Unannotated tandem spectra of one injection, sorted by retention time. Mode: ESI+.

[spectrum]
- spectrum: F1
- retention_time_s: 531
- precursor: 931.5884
#Ion m/z	Int.
495.321	0.03
479.316	0.04
478.313	0.26
477.309	1.00
457.332	0.04
456.330	0.14
455.327	0.11
338.155	0.03
337.152	0.10
316.174	0.03
315.172	0.07
196.996	0.05
176.017	0.03
175.014	0.19

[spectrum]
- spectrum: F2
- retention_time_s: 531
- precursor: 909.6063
#Ion m/z	Int.
457.334	0.02
456.331	0.14
455.327	0.52
316.175	0.05
315.170	0.38
299.173	0.02
193.025	0.06
176.017	0.05
175.015	1.00

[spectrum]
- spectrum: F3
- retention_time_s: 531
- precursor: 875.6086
#Ion m/z	Int.
478.313	0.05
477.310	0.27
456.330	0.07
455.328	0.12
423.334	0.05
422.331	0.26
421.327	1.00
420.313	0.03
419.313	0.07
337.152	0.04
315.169	0.07
275.161	0.02
196.994	0.03
175.013	0.22
149.022	0.04

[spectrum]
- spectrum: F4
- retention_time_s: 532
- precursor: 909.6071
#Ion m/z	Int.
457.333	0.02
456.331	0.11
455.327	0.43
316.175	0.04
315.170	0.29
193.024	0.04
176.017	0.06
175.014	1.00

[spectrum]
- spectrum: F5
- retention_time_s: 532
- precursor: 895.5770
#Ion m/z	Int.
479.317	0.03
478.312	0.16
477.309	0.50
457.334	0.04
456.329	0.10
455.328	0.09
443.301	0.05
442.299	0.23
441.296	1.00
439.331	0.05
438.297	0.02
420.316	0.02
337.151	0.06
316.174	0.02
315.165	0.04
299.176	0.05
196.994	0.04
176.016	0.03
175.013	0.11

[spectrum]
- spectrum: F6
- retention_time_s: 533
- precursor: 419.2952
#Ion m/z	Int.
417.388	0.04
417.191	0.03
401.220	0.03
349.890	0.04
337.101	0.04
294.179	0.05
293.172	0.12
275.213	0.03
275.160	0.04
274.206	0.08
273.200	0.08
257.200	0.04
256.196	0.19
255.192	0.20
217.162	0.04
171.143	0.03
168.036	0.05
167.031	0.13
155.179	0.04
151.031	0.05
150.025	0.27
149.022	1.00
147.061	0.10
146.163	0.04
137.132	0.03
130.059	0.07
129.054	0.16
128.152	0.04
127.146	0.26
122.036	0.04
121.026	0.08
111.043	0.06
101.055	0.03

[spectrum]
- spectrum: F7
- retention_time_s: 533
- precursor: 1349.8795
#Ion m/z	Int.
933.637	0.04
932.635	0.15
931.630	0.29
897.628	0.03
896.620	0.20
895.620	0.28
479.316	0.07
478.313	0.25
477.310	1.00
443.304	0.03
442.299	0.13
441.297	0.58
338.157	0.04
337.152	0.26
315.154	0.02
196.995	0.02

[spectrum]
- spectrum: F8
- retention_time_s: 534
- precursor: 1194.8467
#Ion m/z	Int.
1177.882	0.19
765.527	0.13
743.682	0.17
740.887	0.13
723.591	0.13
685.451	0.14
642.445	0.14
608.416	0.19
607.411	0.20
602.621	0.15
521.405	0.17
477.313	0.15
452.251	0.13
441.293	0.20
421.333	0.15
395.363	0.13
317.199	0.13
307.118	0.13
290.086	0.13
289.099	0.12
249.209	0.14
233.179	0.17
232.203	0.12
231.195	0.48
225.111	0.13
196.989	0.14
185.117	0.16
183.152	0.13
175.013	0.22
174.154	0.40
173.150	0.88
135.038	0.13
117.090	0.45
116.118	0.22
115.110	1.00
97.066	0.17

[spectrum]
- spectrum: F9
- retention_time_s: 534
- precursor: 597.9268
#Ion m/z	Int.
595.428	0.25
583.427	0.13
560.503	0.11
414.823	0.13
411.271	0.29
405.321	0.17
365.290	0.11
356.777	0.23
347.275	0.19
327.759	0.28
327.252	0.21
309.229	0.10
299.240	0.22
298.739	0.48
291.214	0.10
289.236	0.45
272.696	0.12
272.193	0.15
270.222	0.17
269.716	0.34
255.192	0.15
243.172	0.12
241.197	0.12
233.172	0.39
231.193	0.31
225.073	0.39
197.080	0.11
175.131	0.13
175.013	0.13
174.155	0.21
173.152	1.00
142.116	0.11
141.113	0.87
117.090	0.25
115.109	0.36
115.073	0.12

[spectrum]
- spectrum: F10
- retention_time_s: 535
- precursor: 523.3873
#Ion m/z	Int.
521.213	0.11
507.432	0.02
479.315	0.12
478.316	0.03
441.300	0.03
385.259	0.06
384.258	0.24
383.254	1.00
328.916	0.02
313.306	0.03
291.212	0.02
282.284	0.02
245.108	0.05
244.100	0.04
243.098	0.83
197.240	0.02
187.035	0.07
176.025	0.03
175.012	0.03
171.039	0.02
147.017	0.02
146.127	0.02
145.121	0.38
141.161	0.05
131.106	0.03
125.001	0.05
123.042	0.02
117.090	0.02
98.984	0.08
84.038	0.02

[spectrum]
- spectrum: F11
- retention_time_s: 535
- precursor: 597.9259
#Ion m/z	Int.
595.437	0.16
584.415	0.11
583.418	0.28
467.332	0.19
412.276	0.11
411.270	0.25
405.318	0.14
356.783	0.23
347.282	0.22
327.760	0.23
308.245	0.11
301.216	0.27
299.243	0.19
298.737	0.44
291.217	0.11
289.233	0.29
272.699	0.11
272.196	0.14
270.221	0.23
269.717	0.59
255.198	0.11
241.200	0.15
233.173	0.35
231.193	0.31
225.075	0.86
214.152	0.19
207.061	0.16
197.078	0.24
179.067	0.16
175.131	0.34
174.156	0.23
173.151	1.00
141.113	0.81
117.090	0.27
115.110	0.82
112.085	0.13

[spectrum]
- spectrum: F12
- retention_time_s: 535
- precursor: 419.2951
#Ion m/z	Int.
417.331	0.03
417.189	0.02
337.095	0.03
294.181	0.02
293.174	0.09
275.167	0.04
265.144	0.02
257.197	0.02
256.196	0.07
255.195	0.08
252.101	0.02
243.098	0.02
179.125	0.02
171.130	0.02
168.028	0.02
167.031	0.10
151.028	0.02
150.024	0.13
149.022	1.00
148.969	0.02
147.062	0.02
131.057	0.02
130.059	0.02
129.051	0.08
128.151	0.02
127.147	0.19
121.027	0.06
111.040	0.02

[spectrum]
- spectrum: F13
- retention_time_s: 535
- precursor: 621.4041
#Ion m/z	Int.
619.414	1.00
619.315	0.23
618.410	0.35
617.935	0.20
617.893	0.25
601.468	0.37
577.232	0.24
495.282	0.27
477.304	0.33
463.345	0.20
396.787	0.25
391.274	0.21
379.220	0.22
357.326	0.22
337.265	0.22
327.249	0.20
320.181	0.25
281.729	0.21
266.991	0.27
257.203	0.27
231.186	0.23
225.147	0.20
215.139	0.25
192.026	0.24
174.158	0.21
173.115	0.23
167.125	0.23
166.078	0.25
159.139	0.24
119.087	0.21
117.089	0.24
115.075	0.20
105.033	0.23
100.092	0.25
98.093	0.26

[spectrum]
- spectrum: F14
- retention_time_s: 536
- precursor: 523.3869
#Ion m/z	Int.
521.214	0.05
479.314	0.07
385.256	0.02
384.255	0.16
383.253	0.92
379.303	0.02
245.102	0.04
244.099	0.09
243.098	1.00
187.036	0.05
146.124	0.06
145.121	0.26
124.996	0.03
98.982	0.08
89.058	0.03

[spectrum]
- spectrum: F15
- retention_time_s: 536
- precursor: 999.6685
#Ion m/z	Int.
547.399	0.06
546.395	0.29
545.393	1.00
525.419	0.02
524.413	0.05
523.409	0.06
406.238	0.08
405.235	0.30
337.102	0.05
266.083	0.04
265.080	0.28
185.112	0.08

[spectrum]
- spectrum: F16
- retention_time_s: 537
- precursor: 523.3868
#Ion m/z	Int.
521.214	0.05
479.312	0.02
385.260	0.03
384.256	0.20
383.254	1.00
244.100	0.04
243.097	0.68
225.070	0.02
187.034	0.04
146.125	0.07
145.121	0.33
124.998	0.03
98.983	0.04

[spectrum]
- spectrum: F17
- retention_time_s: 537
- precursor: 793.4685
#Ion m/z	Int.
791.553	0.04
790.648	0.02
682.375	0.03
681.378	0.06
622.427	0.02
611.412	0.02
581.356	0.02
536.334	0.04
535.322	0.03
481.278	0.07
477.310	0.05
423.199	0.05
380.174	0.03
339.292	0.02
339.108	0.08
338.214	0.02
338.104	0.27
337.205	0.02
337.102	1.00
315.247	0.02
313.234	0.06
301.209	0.03
291.238	0.02
269.719	0.02
231.103	0.02
199.149	0.02
101.059	0.02

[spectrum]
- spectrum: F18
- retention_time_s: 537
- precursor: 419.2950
#Ion m/z	Int.
275.161	0.05
256.197	0.03
255.192	0.03
167.032	0.06
155.175	0.02
151.024	0.05
150.024	0.10
149.022	1.00
129.053	0.04
127.146	0.14
121.026	0.09
111.042	0.02
101.058	0.02
93.034	0.03

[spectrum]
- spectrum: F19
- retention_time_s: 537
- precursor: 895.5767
#Ion m/z	Int.
478.310	0.15
477.308	0.64
457.333	0.03
456.328	0.06
455.324	0.06
443.301	0.03
442.298	0.27
441.295	1.00
337.152	0.03
315.163	0.04
299.177	0.02
196.997	0.02
176.018	0.02
175.014	0.06

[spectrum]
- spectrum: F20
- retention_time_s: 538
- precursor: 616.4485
#Ion m/z	Int.
614.461	0.04
612.924	0.05
601.449	0.04
600.455	0.26
599.451	0.92
478.305	0.03
477.305	0.03
475.311	0.03
474.312	0.20
473.310	0.50
457.295	0.03
455.298	0.30
438.288	0.06
437.286	0.08
346.267	0.06
345.260	0.16
341.266	0.04
330.260	0.05
330.164	0.04
329.256	0.10
329.157	0.30
328.254	0.15
327.250	1.00
311.149	0.07
273.203	0.09
256.194	0.10
255.194	0.64
241.066	0.04
201.110	0.20
183.102	0.05
159.062	0.03
130.058	0.04
129.053	0.28
117.093	0.03
111.043	0.22
101.058	0.23

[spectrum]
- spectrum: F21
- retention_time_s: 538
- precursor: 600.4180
#Ion m/z	Int.
524.402	0.10
523.396	0.21
467.342	0.10
412.275	0.20
411.272	1.00
365.135	0.09
338.195	0.15
337.197	0.11
328.251	0.11
327.253	0.54
300.152	0.21
299.147	0.70
291.214	0.15
289.234	0.20
282.140	0.16
281.137	0.35
255.193	0.26
233.174	0.13
231.193	0.21
226.077	0.16
225.074	0.90
207.062	0.23
201.110	0.13
197.075	0.09
189.052	0.14
179.067	0.18
177.088	0.13
173.152	0.48
161.058	0.33
151.072	0.12
133.063	0.27
129.052	0.18
117.090	0.13
111.042	0.10
105.068	0.14
105.032	0.10

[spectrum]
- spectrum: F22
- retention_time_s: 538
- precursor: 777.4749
#Ion m/z	Int.
775.535	0.36
773.081	0.26
772.582	0.61
772.077	0.39
562.429	0.22
455.326	0.29
441.214	0.26
402.226	0.31
385.790	0.23
365.129	0.29
343.152	0.63
338.317	0.26
327.765	0.22
325.196	0.62
323.183	0.21
306.236	0.26
299.241	0.23
298.739	0.94
291.211	0.22
290.228	0.31
289.233	0.45
270.226	0.36
269.716	0.46
256.230	0.25
235.191	0.21
233.171	0.51
232.194	0.36
231.196	0.86
214.151	0.23
185.135	0.40
175.015	0.30
173.151	1.00
163.073	0.36
117.090	0.32
115.110	0.48
105.031	0.55

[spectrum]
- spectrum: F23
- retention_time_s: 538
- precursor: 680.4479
#Ion m/z	Int.
665.459	0.10
664.456	0.42
663.452	1.00
621.433	0.04
608.392	0.08
607.382	0.08
496.272	0.11
495.263	0.25
494.347	0.07
477.305	0.04
465.324	0.04
441.296	0.07
440.205	0.19
439.202	0.53
385.140	0.07
384.145	0.19
383.138	0.62
366.136	0.04
365.133	0.11
363.165	0.05
338.097	0.05
337.101	0.08
328.082	0.11
327.076	0.32
323.288	0.04
308.148	0.07
308.117	0.04
307.107	0.07
263.122	0.05
262.139	0.04
262.112	0.04
261.110	0.21
251.047	0.06
248.127	0.05
244.130	0.04
216.137	0.06

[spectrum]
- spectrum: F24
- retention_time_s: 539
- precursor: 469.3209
#Ion m/z	Int.
456.327	0.02
455.327	0.12
315.171	0.23
193.025	0.07
176.017	0.04
175.014	1.00

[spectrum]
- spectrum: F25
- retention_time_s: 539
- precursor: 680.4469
#Ion m/z	Int.
678.540	0.03
666.468	0.03
665.461	0.07
664.454	0.30
663.624	0.04
663.454	1.00
621.428	0.04
608.396	0.04
607.388	0.10
551.324	0.05
496.272	0.09
495.265	0.15
494.343	0.04
441.296	0.04
440.206	0.05
439.201	0.38
420.265	0.04
384.144	0.09
383.138	0.49
366.133	0.04
365.135	0.22
364.207	0.06
341.261	0.03
338.105	0.04
337.101	0.09
329.084	0.04
328.079	0.04
327.078	0.37
308.147	0.04
307.104	0.04
283.257	0.03
262.110	0.06
261.109	0.24
252.049	0.03
251.043	0.06
175.075	0.03

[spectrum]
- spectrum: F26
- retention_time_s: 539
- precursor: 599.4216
#Ion m/z	Int.
523.400	0.24
467.337	0.13
463.366	0.11
437.285	0.14
412.277	0.36
411.272	0.41
355.214	0.13
345.258	0.12
338.196	0.26
329.156	0.23
328.254	0.18
327.250	1.00
313.235	0.15
299.147	0.32
282.131	0.34
281.136	0.28
273.200	0.18
270.217	0.11
264.124	0.20
256.198	0.16
255.195	0.63
231.195	0.21
225.074	0.42
214.156	0.13
207.062	0.38
201.110	0.52
191.106	0.11
189.052	0.15
177.089	0.26
173.152	0.13
161.058	0.23
141.111	0.18
133.061	0.23
129.053	0.42
111.042	0.31
101.059	0.31

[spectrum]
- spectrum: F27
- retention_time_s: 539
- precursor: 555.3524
#Ion m/z	Int.
552.527	0.03
537.414	0.02
522.498	0.03
521.921	0.02
477.319	0.02
441.292	0.02
409.360	0.02
405.088	0.02
347.692	0.03
331.293	0.02
295.103	0.02
287.094	0.02
279.232	0.02
279.188	0.02
274.930	0.02
253.209	0.02
236.235	0.03
223.171	0.02
197.112	0.02
194.916	0.02
179.096	0.04
178.094	0.11
177.090	1.00
177.042	0.03
175.013	0.05
171.044	0.03
149.025	0.03
141.112	0.06
131.086	0.03
125.097	0.03
123.043	0.03
113.132	0.03
106.036	0.05
105.032	0.33
104.966	0.03
93.965	0.02

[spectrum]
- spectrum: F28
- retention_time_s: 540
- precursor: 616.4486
#Ion m/z	Int.
602.466	0.03
601.457	0.10
600.454	0.29
599.451	0.80
596.516	0.02
577.363	0.03
478.311	0.03
475.314	0.04
474.314	0.18
473.310	0.64
456.300	0.07
455.298	0.21
437.289	0.05
365.133	0.03
347.168	0.03
346.263	0.06
345.261	0.19
331.162	0.05
330.161	0.06
329.256	0.04
329.158	0.36
328.254	0.27
327.251	1.00
311.146	0.06
273.203	0.10
257.195	0.04
256.196	0.09
255.193	0.61
202.116	0.03
201.110	0.23
183.102	0.06
147.066	0.04
130.055	0.04
129.053	0.30
111.042	0.24
101.058	0.12

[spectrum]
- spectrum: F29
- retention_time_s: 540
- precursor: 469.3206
#Ion m/z	Int.
455.324	0.12
315.170	0.20
193.022	0.10
176.015	0.09
175.014	1.00

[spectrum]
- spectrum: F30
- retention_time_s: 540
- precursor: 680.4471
#Ion m/z	Int.
678.507	0.05
678.467	0.05
666.458	0.04
665.453	0.16
664.455	0.47
663.452	1.00
621.427	0.08
608.397	0.08
607.387	0.14
592.372	0.04
496.273	0.14
495.264	0.28
441.298	0.05
440.205	0.21
439.202	0.59
438.876	0.04
419.246	0.05
402.247	0.04
384.143	0.16
383.139	0.69
367.139	0.04
366.134	0.06
365.134	0.31
337.100	0.18
328.079	0.18
327.076	0.38
307.112	0.06
266.192	0.04
262.108	0.08
261.107	0.42
255.119	0.04
251.049	0.09
225.257	0.04
157.119	0.07
147.116	0.05
93.065	0.04

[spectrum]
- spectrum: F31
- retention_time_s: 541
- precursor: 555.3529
#Ion m/z	Int.
523.393	0.02
521.446	0.02
494.391	0.02
455.741	0.02
331.188	0.03
300.148	0.03
298.073	0.02
271.142	0.02
213.122	0.02
178.094	0.15
177.089	1.00
171.000	0.02
155.127	0.02
141.108	0.06
141.090	0.02
131.100	0.02
123.044	0.07
112.085	0.02
106.033	0.07
105.032	0.21

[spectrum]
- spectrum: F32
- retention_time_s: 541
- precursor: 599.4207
#Ion m/z	Int.
555.383	0.08
473.310	0.17
455.298	0.13
441.294	0.09
412.274	0.09
411.272	0.11
346.270	0.07
345.252	0.10
339.199	0.13
338.192	0.19
329.192	0.08
329.157	0.14
328.255	0.12
327.252	1.00
313.233	0.09
311.147	0.09
282.132	0.13
273.206	0.09
264.120	0.24
256.196	0.18
255.192	0.32
231.192	0.07
225.076	0.13
207.059	0.07
201.110	0.32
190.122	0.10
185.116	0.08
183.101	0.09
178.095	0.07
177.090	0.32
163.144	0.08
129.053	0.36
112.044	0.07
111.042	0.14
105.033	0.07
101.058	0.13

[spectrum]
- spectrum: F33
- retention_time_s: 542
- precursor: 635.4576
#Ion m/z	Int.
633.529	0.14
633.429	0.21
629.953	0.24
629.443	0.23
627.973	0.17
627.472	0.70
626.972	1.00
442.302	0.16
441.291	0.29
424.313	0.22
414.816	0.23
413.368	0.14
387.268	0.14
369.260	0.15
365.277	0.15
327.757	0.14
311.292	0.13
289.230	0.19
283.263	0.16
261.200	0.15
233.172	0.26
232.197	0.16
231.193	0.22
217.053	0.14
215.162	0.14
175.132	0.17
173.152	0.30
159.134	0.20
117.091	0.16
115.112	0.29

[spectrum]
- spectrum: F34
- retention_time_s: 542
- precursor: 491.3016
#Ion m/z	Int.
489.457	0.06
489.405	0.08
489.242	0.06
488.402	0.08
453.482	0.07
449.385	0.04
421.326	0.05
419.291	0.07
398.968	0.06
369.182	0.12
364.259	0.07
352.170	0.06
351.170	0.28
338.157	0.21
337.151	1.00
335.234	0.07
316.173	0.06
285.839	0.07
219.983	0.07
196.991	0.06
194.040	0.07
179.109	0.06
178.017	0.08
177.019	0.14
176.017	0.16
175.015	0.18
149.127	0.07
114.136	0.07
107.080	0.06

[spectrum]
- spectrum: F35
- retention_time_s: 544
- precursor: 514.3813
#Ion m/z	Int.
511.402	0.03
497.388	0.05
477.305	0.10
470.346	0.08
469.339	0.19
367.250	0.11
347.210	0.03
329.185	0.15
327.245	0.03
321.109	0.03
316.176	0.07
315.168	0.21
311.183	0.09
257.124	0.07
256.124	0.14
255.121	1.00
254.855	0.03
252.186	0.04
200.060	0.12
199.059	0.37
199.026	0.03
193.024	0.22
183.055	0.03
181.047	0.41
177.091	0.10
176.015	0.08
175.013	0.69
153.051	0.07
149.025	0.03
143.012	0.03
137.058	0.03
135.042	0.04
125.058	0.06
114.134	0.03
109.062	0.16
105.031	0.13

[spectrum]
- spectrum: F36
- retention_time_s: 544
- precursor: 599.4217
#Ion m/z	Int.
524.405	0.11
473.312	0.30
456.304	0.08
455.300	0.09
437.287	0.09
413.378	0.09
411.276	0.20
365.128	0.19
345.261	0.11
329.159	0.18
328.255	0.26
327.251	1.00
313.246	0.10
307.261	0.08
282.139	0.13
273.205	0.20
265.154	0.09
256.198	0.12
255.193	0.94
225.075	0.12
215.123	0.07
211.093	0.08
201.108	0.12
177.088	0.50
151.039	0.07
136.084	0.08
133.079	0.07
130.156	0.28
130.056	0.07
129.054	0.58
127.150	0.11
117.095	0.07
111.043	0.19
106.035	0.14
105.033	0.12
101.058	0.09

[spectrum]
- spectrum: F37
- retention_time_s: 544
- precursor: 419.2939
#Ion m/z	Int.
417.187	0.05
403.216	0.02
401.213	0.03
303.193	0.03
284.257	0.03
283.262	0.13
252.894	0.02
251.227	0.02
251.048	0.02
169.192	0.03
167.035	0.04
155.180	0.04
150.025	0.07
149.022	1.00
148.845	0.03
145.121	0.02
142.086	0.03
132.991	0.02
127.151	0.02
122.034	0.02
121.026	0.10

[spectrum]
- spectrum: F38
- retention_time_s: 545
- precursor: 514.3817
#Ion m/z	Int.
497.376	0.04
477.305	0.15
475.333	0.06
470.339	0.10
469.339	0.24
442.331	0.04
423.306	0.05
377.191	0.06
367.248	0.15
330.191	0.12
329.184	0.09
316.173	0.06
315.167	0.24
311.180	0.12
261.123	0.04
257.125	0.06
256.123	0.11
255.121	0.95
200.060	0.22
199.058	0.93
193.024	0.08
182.052	0.13
181.048	0.75
177.089	0.18
176.018	0.12
175.013	1.00
174.788	0.04
153.052	0.23
137.059	0.09
135.042	0.07
125.065	0.08
110.068	0.04
109.063	0.20
107.049	0.08
105.029	0.05
97.064	0.05

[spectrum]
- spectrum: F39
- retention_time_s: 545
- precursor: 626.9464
#Ion m/z	Int.
625.131	0.10
624.546	0.13
624.443	0.41
623.438	1.00
496.332	0.08
487.319	0.07
415.326	0.08
405.323	0.09
383.204	0.14
356.783	0.11
342.274	0.08
328.259	0.12
327.760	0.17
309.222	0.10
299.240	0.14
298.738	0.30
291.219	0.13
289.233	0.12
281.247	0.07
272.196	0.09
270.213	0.17
269.715	0.23
253.070	0.14
251.182	0.09
243.172	0.19
241.199	0.07
235.058	0.07
233.174	0.20
232.193	0.19
231.194	0.46
214.153	0.07
175.131	0.07
174.159	0.08
173.152	0.56
117.089	0.30
115.111	0.40

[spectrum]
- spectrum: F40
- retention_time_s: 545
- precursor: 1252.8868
#Ion m/z	Int.
1141.595	0.26
1073.264	0.23
1039.662	0.24
821.526	0.27
793.339	0.24
787.523	0.34
786.507	0.31
782.662	0.24
702.487	0.26
701.447	0.24
700.474	0.65
659.359	0.28
647.482	0.26
635.328	0.26
621.439	0.45
575.479	0.24
469.329	0.23
450.345	0.27
417.168	0.24
402.235	0.27
346.162	0.24
324.256	0.27
318.166	0.23
271.122	0.22
193.137	0.24
183.095	0.22
175.132	0.31
173.153	0.92
159.124	0.24
157.129	0.29
141.109	0.22
132.987	0.27
117.088	0.33
116.109	0.29
115.109	1.00
86.938	0.29

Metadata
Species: Homo sapiens
Acquired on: maXis
Material: skin swab
Study: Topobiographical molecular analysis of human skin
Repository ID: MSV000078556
